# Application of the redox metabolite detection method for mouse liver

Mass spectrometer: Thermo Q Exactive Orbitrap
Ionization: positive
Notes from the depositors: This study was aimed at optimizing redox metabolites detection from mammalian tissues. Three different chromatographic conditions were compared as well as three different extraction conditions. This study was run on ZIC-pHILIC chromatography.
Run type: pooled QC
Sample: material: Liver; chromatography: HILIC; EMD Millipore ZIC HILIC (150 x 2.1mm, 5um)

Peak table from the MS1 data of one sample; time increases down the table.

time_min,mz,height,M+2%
5.85,116.071,9.3e4,-
5.85,251.046,4.4e4,-
5.85,115.075,3.9e4,-
5.85,444.308,3.8e4,-
5.85,278.268,3.5e4,-
5.85,170.165,3.2e4,-
5.88,576.410,1.3e5,-
5.88,270.084,1.1e5,-
5.88,373.061,9.7e4,-
5.88,127.061,8.9e4,-
5.88,195.102,5.9e4,-
5.88,283.128,5.5e4,-
5.88,357.188,5.3e4,-
5.88,852.175,5.2e4,-
5.88,289.273,4.8e4,-
5.88,232.169,4.0e4,-
5.88,257.053,3.9e4,-
5.88,151.112,3.9e4,-
5.90,332.096,2.4e5,-
5.90,342.177,1.4e5,-
5.90,188.092,1.1e5,-
5.90,186.112,1.0e5,-
5.90,329.025,8.4e4,-
5.90,468.389,8.1e4,-
5.90,616.175,7.2e4,-
5.90,192.050,6.2e4,-
5.90,709.022,5.3e4,-
5.93,371.315,1.2e5,-
5.93,102.091,1.1e5,-
5.93,119.035,8.9e4,-
5.93,200.184,8.2e4,-
5.93,380.337,7.9e4,-
5.93,106.086,7.4e4,-
5.93,265.179,6.4e4,-
5.93,319.139,5.6e4,-
5.93,173.055,5.4e4,-
5.95,130.086,2.5e5,-
5.95,399.346,8.6e4,-
5.95,309.227,7.2e4,-
5.98,575.124,2.5e5,-
5.98,570.457,6.5e4,-
5.98,137.004,6.0e4,-
5.98,326.377,4.9e4,-
5.98,355.116,4.9e4,-
6.00,497.133,1.3e5,-
6.00,313.143,1.2e5,-
6.00,239.102,8.1e4,-
6.00,519.115,8.1e4,-
6.00,708.486,7.8e4,-
6.00,395.043,6.5e4,-
6.00,124.039,6.4e4,-
6.00,341.397,5.2e4,-
6.03,232.154,1.7e5,-
6.03,305.268,7.5e4,-
6.03,496.420,5.5e4,-
6.03,253.179,5.2e4,-
6.03,250.188,5.1e4,-
6.05,415.211,1.1e5,-
6.05,664.461,1.0e5,-
6.05,92.110,1.0e5,-
6.05,437.345,9.8e4,-
6.05,479.149,9.2e4,-
6.05,538.164,7.4e4,-
6.05,98.984,6.4e4,-
6.05,292.066,6.2e4,-
6.08,473.177,1.4e5,-
6.08,176.139,1.2e5,-
6.08,252.997,1.1e5,-
6.08,372.065,1.1e5,-
6.08,358.980,6.9e4,-
6.08,191.175,6.8e4,-
6.08,240.142,6.7e4,-
6.08,684.201,6.2e4,-
6.08,91.770,4.6e4,-
6.10,620.435,1.3e5,-
6.10,115.112,8.7e4,-
6.10,336.310,5.5e4,-
6.10,312.362,5.2e4,-
6.10,210.196,4.2e4,-
6.13,140.068,2.0e5,-
6.13,380.337,7.0e4,-
6.13,215.158,6.0e4,-
6.13,220.177,4.1e4,-
6.15,104.053,1.4e5,-
6.15,249.061,1.1e5,-
6.15,261.242,8.8e4,-
6.15,205.086,8.0e4,-
6.15,209.154,7.4e4,-
6.15,194.022,7.3e4,-
6.15,253.129,7.2e4,-
6.15,121.040,5.9e4,-
6.15,132.081,5.9e4,-
6.15,182.190,5.5e4,-
6.15,903.818,4.6e4,-
6.15,244.190,4.2e4,-
6.15,226.097,4.2e4,-
6.18,447.347,1.5e5,-
6.18,102.055,1.0e5,-
6.18,146.060,9.7e4,-
6.18,460.269,8.4e4,-
6.18,233.051,7.2e4,-
6.18,577.413,6.2e4,-
6.18,327.078,5.6e4,-
6.18,288.192,5.4e4,-
6.18,265.179,5.2e4,-
6.18,784.580,4.7e4,-
6.20,129.066,2.3e5,-
6.20,171.076,2.3e5,-
6.20,227.043,2.3e5,-
6.20,192.050,1.5e5,-
6.20,84.044,1.3e5,-
6.20,143.082,1.0e5,-
6.20,144.081,8.9e4,-
6.20,472.339,7.5e4,-
6.20,374.062,6.7e4,-
6.20,159.092,6.7e4,-
6.20,167.107,6.3e4,-
6.20,787.601,5.8e4,-
6.23,233.003,1.4e5,-
6.23,243.053,8.0e4,-
6.23,99.055,3.4e4,-
6.25,118.101,1.2e5,-
6.25,147.076,8.5e4,-
6.25,163.075,7.5e4,-
6.25,444.331,7.2e4,-
6.25,227.079,7.1e4,-
6.25,114.055,4.8e4,-
6.25,810.598,4.4e4,-
6.25,254.985,4.1e4,-
6.25,850.782,3.5e4,-
6.25,177.091,3.3e4,-
6.28,170.970,1.0e5,-
6.28,85.028,5.4e4,-
6.28,404.236,4.7e4,-
6.28,334.338,4.0e4,-
6.28,476.322,3.7e4,-
6.28,471.105,3.6e4,-
6.30,192.138,6.9e4,-
6.30,232.154,4.0e4,-
6.30,306.300,3.8e4,-
6.30,138.091,3.2e4,-
6.30,445.119,2.6e4,-
6.30,169.086,2.5e4,-
6.33,904.828,4.0e4,-
6.33,169.170,3.7e4,-
6.33,75.093,2.5e4,-
6.35,318.191,5.3e4,-
6.35,161.092,5.3e4,-
6.35,783.571,4.3e4,-
6.35,275.258,3.7e4,-
6.35,116.107,3.6e4,-
6.35,288.144,3.6e4,-
6.35,489.361,3.4e4,-
6.35,277.179,2.6e4,-
6.35,123.080,2.4e4,-
6.35,215.102,2.4e4,-
6.38,408.272,7.8e4,-
6.38,350.326,7.1e4,-
6.38,380.241,6.8e4,-
6.38,176.128,6.8e4,-
6.38,600.519,5.9e4,-
6.38,761.586,5.6e4,-
6.38,156.138,5.2e4,-
6.38,628.550,4.9e4,-
6.38,518.432,4.6e4,-
6.38,230.140,4.5e4,-
6.38,364.136,4.4e4,-
6.38,362.217,4.2e4,-
6.38,656.581,4.0e4,-
6.38,308.279,3.7e4,-
6.38,355.116,3.7e4,-
6.38,614.482,3.6e4,-
6.38,117.139,3.3e4,-
6.38,116.071,2.8e4,-
6.38,337.143,2.7e4,-
6.40,316.175,1.2e5,-
6.40,319.136,8.8e4,-
6.40,203.103,7.5e4,-
6.40,162.112,5.1e4,-
6.40,417.040,4.8e4,-
6.40,520.436,4.6e4,-
6.40,138.060,4.5e4,-
6.40,124.059,4.2e4,-
6.40,370.431,3.1e4,-
6.40,159.157,3.0e4,-
6.43,135.081,2.7e4,-
6.45,218.113,1.3e5,-
6.45,291.253,3.7e4,-
6.45,146.081,3.7e4,-
6.45,223.063,2.5e4,-
6.48,201.087,1.4e5,-
6.48,295.128,1.2e5,-
6.48,234.918,3.5e4,-
6.48,174.112,3.3e4,-
6.48,187.097,3.1e4,-
6.48,158.058,2.7e4,-
6.48,109.101,2.6e4,-
6.48,317.178,2.5e4,-
6.50,601.522,2.8e4,-
6.50,217.107,2.7e4,-
6.53,111.055,8.8e4,-
6.53,138.051,4.3e4,-
6.55,282.048,2.6e4,-
6.58,275.160,4.5e4,-
6.58,252.159,4.4e4,-
6.58,306.191,4.3e4,-
6.58,186.076,4.2e4,-
6.58,556.441,3.7e4,-
6.58,340.267,3.0e4,-
6.58,143.107,2.7e4,-
6.58,477.398,2.7e4,-
6.58,372.319,2.6e4,-
6.58,168.946,2.6e4,-
6.58,158.190,2.5e4,-
6.58,377.326,2.4e4,-
6.60,838.163,1.6e5,-
6.60,159.076,1.1e5,-
6.60,112.051,1.1e5,-
6.60,141.066,1.0e5,-
6.60,266.074,9.2e4,-
6.60,222.097,5.6e4,-
6.60,186.185,3.9e4,-
6.60,752.513,3.1e4,-
6.60,483.408,2.3e4,-
6.63,174.998,2.2e5,-
6.63,205.118,1.8e5,-
6.63,244.092,1.3e5,-
6.63,204.087,1.2e5,-
6.63,190.050,4.6e4,-
6.63,340.971,3.7e4,-
6.63,190.972,3.6e4,-
6.63,123.080,2.8e4,-
6.63,202.922,2.8e4,-
6.63,277.180,2.7e4,-
6.63,436.304,2.4e4,-
6.65,229.154,8.6e4,-
6.65,196.980,6.1e4,-
6.65,269.113,3.2e4,-
6.65,878.812,3.0e4,-
6.65,211.180,2.6e4,-
6.65,352.123,2.4e4,-
6.68,166.086,2.5e5,-
6.68,158.118,2.1e5,-
6.68,218.139,1.9e5,-
6.68,120.081,1.3e5,-
6.68,226.080,1.1e5,-
6.68,191.103,8.9e4,-
6.68,220.118,8.7e4,-
6.68,185.092,6.5e4,-
6.68,198.087,5.9e4,-
6.68,322.187,4.7e4,-
6.68,236.998,4.6e4,-
6.68,451.007,3.8e4,-
6.68,133.105,3.6e4,-
6.68,208.191,3.5e4,-
6.68,292.175,3.1e4,-
6.68,188.092,3.0e4,-
6.68,142.086,3.0e4,-
6.68,452.394,2.9e4,-
6.68,168.138,2.6e4,-
6.68,106.086,2.6e4,-
6.68,807.571,2.6e4,-
6.68,191.111,2.4e4,-
6.70,245.160,9.8e4,-
6.70,224.113,5.6e4,-
6.70,117.102,5.1e4,-
6.70,217.068,4.0e4,-
6.70,174.992,3.8e4,-
6.70,246.095,3.1e4,-
6.70,360.201,2.6e4,-
6.70,127.075,2.5e4,-
6.70,685.202,2.4e4,-
6.70,304.205,2.3e4,-
6.73,282.083,9.0e4,-
6.73,283.125,3.4e4,-
6.73,144.987,2.6e4,-
6.73,535.265,2.4e4,-
6.76,187.108,1.1e5,-
6.78,197.005,1.6e5,-
6.78,212.979,3.0e4,-
6.81,175.023,1.8e5,-
6.81,367.143,8.1e4,-
6.81,218.987,6.7e4,-
6.81,153.041,5.5e4,-
6.81,267.058,3.8e4,-
6.83,282.119,1.8e5,-
6.83,239.128,2.5e4,-
6.86,119.085,8.9e4,-
6.86,537.355,3.4e4,-
6.86,580.322,2.9e4,-
6.86,109.101,2.7e4,-
6.86,190.997,2.6e4,-
6.91,127.050,2.5e5,-
6.91,188.128,1.6e5,-
6.91,144.927,1.1e5,-
6.91,759.220,3.1e4,-
6.91,173.154,3.1e4,-
6.91,314.160,3.0e4,-
6.91,242.284,2.9e4,-
6.91,405.300,2.8e4,-
6.91,203.103,2.6e4,-
6.93,158.045,1.2e5,-
6.93,188.103,5.8e4,-
6.93,476.321,4.2e4,-
6.93,549.412,3.1e4,-
6.93,81.045,2.8e4,-
6.93,483.408,2.6e4,-
6.93,131.118,2.5e4,-
6.96,175.071,2.3e5,-
6.96,304.102,2.1e5,-
6.96,160.097,1.2e5,-
6.96,197.053,7.9e4,-
6.96,257.074,6.9e4,-
6.96,141.091,3.8e4,-
6.96,278.269,3.3e4,-
6.96,180.159,2.8e4,-
6.96,322.910,2.8e4,-
6.96,268.014,2.8e4,-
6.96,225.196,2.8e4,-
6.96,452.394,2.5e4,-
6.96,144.175,2.3e4,-
6.98,256.263,4.3e4,-
6.98,186.149,3.4e4,-
6.98,238.086,2.8e4,-
6.98,162.998,2.7e4,-
6.98,850.782,2.5e4,-
7.01,244.079,1.2e5,-
7.01,185.165,5.6e4,-
7.01,151.112,3.6e4,-
7.01,338.341,2.7e4,-
7.01,198.124,2.7e4,-
7.01,168.065,2.7e4,-
7.01,243.170,2.6e4,-
7.03,177.087,8.8e4,-
7.03,202.043,8.2e4,-
7.03,360.977,2.8e4,-
7.03,449.293,2.7e4,-
7.03,388.393,2.4e4,-
7.03,156.102,2.3e4,-
7.06,124.100,2.1e5,-
7.06,217.118,7.7e4,-
7.06,616.176,7.7e4,-
7.06,188.054,7.7e4,-
7.06,129.102,6.9e4,-
7.06,192.074,6.3e4,-
7.06,77.091,4.6e4,-
7.06,237.052,4.2e4,-
7.06,216.123,3.6e4,-
7.06,198.113,3.4e4,-
7.06,376.059,3.4e4,-
7.06,155.118,3.1e4,-
7.06,238.180,3.0e4,-
7.06,440.138,2.9e4,-
7.06,173.092,2.9e4,-
7.06,143.107,2.6e4,-
7.06,115.075,2.6e4,-
7.06,654.565,2.6e4,-
7.06,343.188,2.5e4,-
7.06,256.175,2.4e4,-
7.06,270.315,2.4e4,-
7.06,273.048,2.3e4,-
7.06,334.338,2.3e4,-
7.08,162.050,1.7e5,-
7.08,322.054,1.1e5,-
7.08,390.076,9.7e4,-
7.08,176.092,5.3e4,-
7.08,118.082,4.5e4,-
7.08,159.149,2.8e4,-
7.08,301.111,2.6e4,-
7.08,255.009,2.6e4,-
7.11,616.478,4.1e4,-
7.11,233.174,4.0e4,-
7.11,230.006,3.4e4,-
7.11,489.361,2.6e4,-
7.11,305.120,2.5e4,-
7.11,333.300,2.3e4,-
7.13,288.203,1.2e5,-
7.13,147.047,4.7e4,-
7.13,221.074,3.3e4,-
7.13,120.090,3.3e4,-
7.13,287.221,2.4e4,-
7.16,449.032,8.9e4,-
7.16,332.170,6.3e4,-
7.16,588.446,5.0e4,-
7.16,457.158,2.8e4,-
7.16,220.178,2.5e4,-
7.18,224.083,2.5e5,-
7.18,306.080,2.1e5,-
7.18,232.154,1.3e5,-
7.18,226.081,7.4e4,-
7.18,439.101,7.2e4,-
7.18,240.078,6.1e4,-
7.18,440.943,4.5e4,-
7.18,276.144,4.2e4,-
7.18,253.179,3.6e4,-
7.18,164.074,3.1e4,-
7.18,244.094,2.9e4,-
7.18,614.483,2.7e4,-
7.18,787.602,2.6e4,-
7.18,217.155,2.5e4,-
